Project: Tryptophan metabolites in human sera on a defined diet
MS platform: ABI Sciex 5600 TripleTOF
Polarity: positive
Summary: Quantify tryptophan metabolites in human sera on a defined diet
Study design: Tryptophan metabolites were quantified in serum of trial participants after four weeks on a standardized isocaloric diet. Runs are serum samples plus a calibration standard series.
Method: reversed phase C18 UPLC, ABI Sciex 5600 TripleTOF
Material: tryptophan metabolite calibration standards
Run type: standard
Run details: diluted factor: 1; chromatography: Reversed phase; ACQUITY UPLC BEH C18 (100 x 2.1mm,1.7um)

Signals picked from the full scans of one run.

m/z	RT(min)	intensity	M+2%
237.945	8.55	5.4e1	-
173.981	8.55	4.6e1	-
87.931	8.59	6.9e1	-
187.002	8.59	5.2e1	-
259.918	8.63	1.3e2	-
191.957	8.63	1.3e2	-
172.882	8.63	1.2e2	-
110.019	8.63	1.2e2	-
127.985	8.63	8.5e1	-
135.058	8.63	7.7e1	-
158.019	8.63	6.2e1	-
253.213	8.66	9.3e1	-
133.114	8.66	6.4e1	-
72.085	8.66	6.0e1	-
327.119	8.66	5.5e1	-
139.978	8.66	5.0e1	-
52.008	8.66	4.6e1	-
367.344	8.66	4.1e1	-
270.314	8.70	1.4e2	-
212.905	8.70	1.4e2	-
152.086	8.70	8.2e1	-
111.091	8.74	7.7e1	-
104.962	8.74	7.4e1	-
96.052	8.74	5.8e1	-
123.128	8.78	1.2e2	-
251.193	8.78	1.2e2	-
91.018	8.78	7.3e1	-
114.961	8.78	6.2e1	-
133.943	8.82	1.4e2	-
125.107	8.82	1.2e2	-
115.087	8.82	6.5e1	-
71.995	8.82	2.9e1	-
171.094	8.86	2.2e2	-
246.891	8.86	2.1e2	-
153.107	8.86	2.0e2	-
139.091	8.86	2.0e2	-
107.960	8.86	2.0e2	-
153.071	8.86	1.9e2	-
215.113	8.86	1.9e2	-
279.127	8.86	1.9e2	-
219.922	8.86	1.9e2	-
234.119	8.86	1.8e2	-
413.319	8.86	1.7e2	-
239.157	8.86	1.7e2	-
143.950	8.86	1.5e2	-
185.006	8.86	1.5e2	-
127.974	8.86	1.4e2	-
154.983	8.86	1.4e2	-
125.998	8.86	1.4e2	-
355.112	8.86	1.3e2	-
137.999	8.86	1.3e2	-
101.069	8.86	1.3e2	-
165.109	8.86	1.3e2	-
257.278	8.86	1.2e2	-
105.964	8.86	1.2e2	-
247.921	8.86	1.2e2	-
223.931	8.86	1.2e2	-
93.077	8.86	1.2e2	-
158.135	8.86	1.2e2	-
145.064	8.86	1.1e2	-
383.341	8.86	1.1e2	-
104.079	8.86	1.0e2	-
155.121	8.86	1.0e2	-
239.264	8.86	9.9e1	-
144.011	8.86	9.7e1	-
164.160	8.86	8.9e1	-
134.086	8.86	8.6e1	-
121.977	8.86	8.6e1	-
87.051	8.86	8.6e1	-
172.110	8.86	8.3e1	-
137.073	8.86	8.3e1	-
118.972	8.86	7.7e1	-
112.085	8.86	6.8e1	-
76.938	8.86	6.2e1	-
179.127	8.93	1.1e2	-
253.208	8.93	1.0e2	-
290.897	8.93	7.8e1	-
301.176	8.93	7.6e1	-
262.269	8.97	2.0e2	-
268.134	8.97	1.0e2	-
185.114	8.97	9.6e1	-
135.058	9.01	7.1e1	-
84.086	9.01	4.1e1	-
64.003	9.05	6.5e1	-
184.116	9.05	5.5e1	-
195.970	9.05	5.1e1	-
220.205	9.09	2.2e2	-
137.077	9.09	1.6e2	-
163.091	9.09	1.6e2	-
236.198	9.09	1.6e2	-
246.892	9.09	1.6e2	-
141.997	9.09	1.6e2	-
126.068	9.09	1.5e2	-
209.106	9.09	1.4e2	-
130.098	9.09	1.3e2	-
113.117	9.09	1.3e2	-
121.076	9.09	1.1e2	-
141.107	9.09	8.2e1	-
353.355	9.12	1.1e2	-
253.939	9.12	7.4e1	-
229.171	9.12	6.8e1	-
88.118	9.12	5.4e1	-
252.131	9.16	2.1e2	-
235.196	9.16	2.0e2	-
225.137	9.16	2.0e2	-
220.137	9.16	1.9e2	-
218.890	9.16	1.9e2	-
191.957	9.16	1.8e2	-
185.947	9.16	1.7e2	-
300.181	9.16	1.7e2	-
223.121	9.16	1.6e2	-
115.951	9.16	1.6e2	-
187.978	9.16	1.6e2	-
237.176	9.16	1.6e2	-
199.190	9.16	1.6e2	-
123.109	9.16	1.5e2	-
218.954	9.16	1.5e2	-
139.053	9.16	1.5e2	-
83.946	9.16	1.5e2	-
149.076	9.16	1.4e2	-
131.965	9.16	1.4e2	-
133.041	9.16	1.3e2	-
274.118	9.16	1.3e2	-
147.128	9.16	1.2e2	-
253.136	9.16	1.1e2	-
181.105	9.16	1.0e2	-
193.939	9.16	1.0e2	-
154.105	9.16	9.5e1	-
143.048	9.16	9.1e1	-
132.016	9.16	8.7e1	-
139.976	9.16	8.0e1	-
123.128	9.16	7.5e1	-
214.921	9.16	7.4e1	-
253.172	9.16	7.4e1	-
195.123	9.16	6.8e1	-
86.103	9.16	5.9e1	-
181.951	9.20	1.8e2	-
85.001	9.20	1.4e2	-
132.078	9.20	1.3e2	-
118.951	9.20	1.2e2	-
68.998	9.20	1.2e2	-
171.097	9.20	1.1e2	-
179.125	9.20	9.6e1	-
74.065	9.20	8.7e1	-
127.088	9.20	8.0e1	-
96.053	9.20	7.7e1	-
215.997	9.20	7.6e1	-
53.943	9.20	6.5e1	-
116.082	9.20	5.5e1	-
99.089	9.20	3.9e1	-
139.125	9.24	2.1e2	-
184.906	9.24	2.1e2	-
255.262	9.24	2.0e2	-
138.001	9.24	2.0e2	-
215.149	9.24	2.0e2	-
87.950	9.24	1.9e2	-
253.210	9.24	1.9e2	-
193.143	9.24	1.9e2	-
121.112	9.24	1.8e2	-
131.999	9.24	1.8e2	-
268.138	9.24	1.7e2	-
91.512	9.24	1.6e2	-
109.075	9.24	1.6e2	-
237.137	9.24	1.6e2	-
100.085	9.24	1.5e2	-
111.091	9.24	1.5e2	-
169.140	9.24	1.4e2	-
102.100	9.24	1.4e2	-
355.154	9.24	1.3e2	-
227.161	9.24	1.3e2	-
153.143	9.24	1.3e2	-
96.669	9.24	1.3e2	-
119.968	9.24	1.1e2	-
267.153	9.24	1.1e2	-
225.284	9.24	1.0e2	-
99.052	9.24	8.5e1	-
143.096	9.24	6.1e1	-
275.196	9.24	5.7e1	-
105.043	9.24	5.3e1	-
59.053	9.28	1.2e2	-
302.179	9.28	1.0e2	-
226.207	9.28	8.3e1	-
245.887	9.28	8.0e1	-
184.981	9.35	9.3e1	-
212.905	9.39	2.1e2	-
279.193	9.39	2.1e2	-
167.092	9.39	1.9e2	-
201.031	9.39	1.7e2	-
241.912	9.39	1.6e2	-
392.337	9.39	1.4e2	-
169.105	9.39	1.4e2	-
158.098	9.39	1.4e2	-
140.977	9.39	1.3e2	-
165.081	9.39	1.2e2	-
185.111	9.39	1.1e2	-
158.135	9.39	1.1e2	-
148.950	9.39	9.8e1	-
141.085	9.39	9.6e1	-
138.069	9.39	9.5e1	-
219.126	9.39	8.8e1	-
95.960	9.39	7.0e1	-
100.121	9.39	6.9e1	-
79.060	9.39	6.4e1	-
172.882	9.39	5.5e1	-
61.011	9.43	1.6e2	-
160.976	9.47	1.3e2	-
101.069	9.47	1.2e2	-
67.033	9.47	1.2e2	-
191.092	9.47	9.1e1	-
96.670	9.47	6.0e1	-
171.166	9.55	1.1e2	-
178.142	9.55	9.7e1	-
209.963	9.58	7.4e1	-
195.160	9.58	6.4e1	-
145.971	9.62	2.2e2	-
185.135	9.62	2.0e2	-
279.191	9.62	1.8e2	-
137.074	9.62	1.7e2	-
221.178	9.62	1.7e2	-
270.309	9.62	1.5e2	-
110.019	9.62	1.5e2	-
123.092	9.62	1.4e2	-
240.122	9.62	1.4e2	-
115.102	9.62	1.3e2	-
144.079	9.62	1.2e2	-
163.128	9.62	1.2e2	-
226.111	9.62	1.1e2	-
237.939	9.62	9.4e1	-
149.969	9.62	8.9e1	-
167.123	9.62	8.4e1	-
156.058	9.62	8.1e1	-
174.097	9.62	8.1e1	-
139.090	9.62	7.5e1	-
95.056	9.62	3.7e1	-
153.071	9.66	1.2e2	-
128.081	9.66	9.7e1	-
155.123	9.66	9.0e1	-
270.314	9.66	9.0e1	-
234.119	9.66	8.8e1	-
169.103	9.66	8.7e1	-
187.980	9.66	8.0e1	-
349.229	9.66	6.7e1	-
133.115	9.66	4.8e1	-
253.172	9.70	2.1e2	-
367.347	9.70	2.0e2	-
188.075	9.70	2.0e2	-
372.148	9.70	1.9e2	-
273.199	9.70	1.8e2	-
103.966	9.70	1.8e2	-
145.051	9.70	1.7e2	-
300.181	9.70	1.7e2	-
158.020	9.70	1.4e2	-
201.095	9.70	1.3e2	-
221.141	9.70	1.3e2	-
129.081	9.70	1.3e2	-
355.115	9.70	1.3e2	-
302.175	9.70	1.2e2	-
165.108	9.70	1.1e2	-
122.092	9.70	9.8e1	-
137.111	9.70	7.8e1	-
120.091	9.70	7.8e1	-
122.071	9.70	6.9e1	-
98.068	9.70	6.2e1	-
293.889	9.70	6.1e1	-
138.069	9.70	5.7e1	-
155.087	9.70	4.4e1	-
72.086	9.74	6.0e1	-
224.098	9.74	5.8e1	-
139.053	9.81	1.3e2	-
163.957	9.81	5.6e1	-
75.049	9.81	5.0e1	-
154.982	9.85	2.0e2	-
94.072	9.85	1.8e2	-
199.117	9.85	1.8e2	-
116.976	9.85	1.8e2	-
151.937	9.85	1.6e2	-
79.006	9.85	1.4e2	-
195.145	9.85	1.1e2	-
225.936	9.85	1.1e2	-
214.920	9.85	1.1e2	-
389.302	9.89	1.4e2	-
305.194	9.89	1.3e2	-
127.982	9.89	1.2e2	-
247.922	9.89	7.8e1	-
143.948	9.89	6.5e1	-
184.980	9.89	6.0e1	-
77.946	9.89	4.0e1	-
55.010	9.93	1.6e2	-
196.907	9.93	1.5e2	-
413.321	9.93	1.0e2	-
195.123	9.93	8.2e1	-
129.967	9.93	4.9e1	-
237.176	9.97	1.1e2	-
221.181	9.97	1.1e2	-
116.984	10.04	1.9e2	-
303.919	10.04	1.9e2	-
327.119	10.04	1.7e2	-
186.004	10.04	1.4e2	-
293.171	10.04	1.0e2	-
257.168	10.04	8.8e1	-
327.181	10.04	8.8e1	-
267.153	10.04	8.7e1	-
193.937	10.04	7.4e1	-
146.947	10.04	5.9e1	-
107.059	10.04	4.4e1	-
86.103	10.16	5.4e1	-
140.106	10.20	2.0e2	-
169.108	10.20	2.0e2	-
194.139	10.20	1.9e2	-
143.095	10.20	1.8e2	-
101.949	10.20	1.7e2	-
341.137	10.20	1.5e2	-
305.192	10.20	1.5e2	-
195.159	10.20	1.5e2	-
153.069	10.20	1.5e2	-
107.960	10.20	1.3e2	-
275.922	10.20	1.3e2	-
127.051	10.20	1.3e2	-
187.979	10.20	1.1e2	-
143.005	10.20	1.0e2	-
124.053	10.20	1.0e2	-
130.098	10.20	8.8e1	-
118.974	10.20	4.9e1	-
75.951	10.24	1.1e2	-
209.139	10.24	8.6e1	-
185.003	10.24	7.6e1	-
114.066	10.24	5.5e1	-
98.069	10.24	5.5e1	-
102.022	10.24	4.9e1	-
125.117	10.24	4.8e1	-
96.051	10.24	4.8e1	-
172.010	10.27	2.0e2	-
138.001	10.27	1.9e2	-
181.107	10.27	1.6e2	-
104.964	10.27	1.5e2	-
209.104	10.27	1.2e2	-
186.241	10.27	9.8e1	-
139.976	10.27	5.4e1	-
102.136	10.27	4.9e1	-
91.061	10.31	2.2e2	-
125.108	10.31	1.3e2	-
253.211	10.31	8.4e1	-
144.010	10.31	7.9e1	-
97.073	10.31	5.6e1	-
138.068	10.31	5.1e1	-
96.668	10.31	4.3e1	-
171.167	10.35	2.0e2	-
94.073	10.35	1.8e2	-
116.938	10.35	1.6e2	-
95.094	10.35	1.6e2	-
104.018	10.35	1.6e2	-
413.315	10.35	1.5e2	-
201.036	10.35	1.4e2	-
128.087	10.35	1.4e2	-
135.057	10.35	1.3e2	-
158.133	10.35	9.6e1	-
191.956	10.35	7.5e1	-
207.195	10.35	7.3e1	-
81.076	10.35	7.0e1	-
336.168	10.39	9.0e1	-
219.921	10.39	8.0e1	-
215.995	10.39	7.4e1	-
133.113	10.39	5.3e1	-
167.160	10.39	5.1e1	-
214.204	10.43	2.0e2	-
203.075	10.43	1.5e2	-
218.129	10.43	1.2e2	-
291.192	10.43	9.7e1	-
201.095	10.43	8.1e1	-
154.101	10.43	7.1e1	-
145.063	10.43	6.6e1	-
142.101	10.43	5.7e1	-
52.008	10.43	4.6e1	-
123.129	10.50	1.3e2	-
140.977	10.50	1.1e2	-
251.155	10.50	8.0e1	-
164.161	10.50	6.7e1	-
102.137	10.54	3.1e1	-
67.033	10.58	2.1e2	-
163.091	10.58	1.7e2	-
217.884	10.58	1.6e2	-
253.172	10.58	1.5e2	-
197.141	10.58	1.4e2	-
227.161	10.58	1.3e2	-
183.094	10.58	1.3e2	-
185.945	10.58	1.2e2	-
163.130	10.58	9.4e1	-
139.976	10.58	7.3e1	-
156.118	10.58	7.2e1	-
225.937	10.58	7.0e1	-
223.193	10.58	6.9e1	-
153.146	10.58	6.7e1	-
77.945	10.58	4.1e1	-
119.098	10.66	1.0e2	-
111.055	10.66	8.7e1	-
221.144	10.66	3.9e1	-
235.197	10.70	1.4e2	-
215.151	10.70	1.1e2	-
137.074	10.70	1.1e2	-
221.179	10.70	1.1e2	-
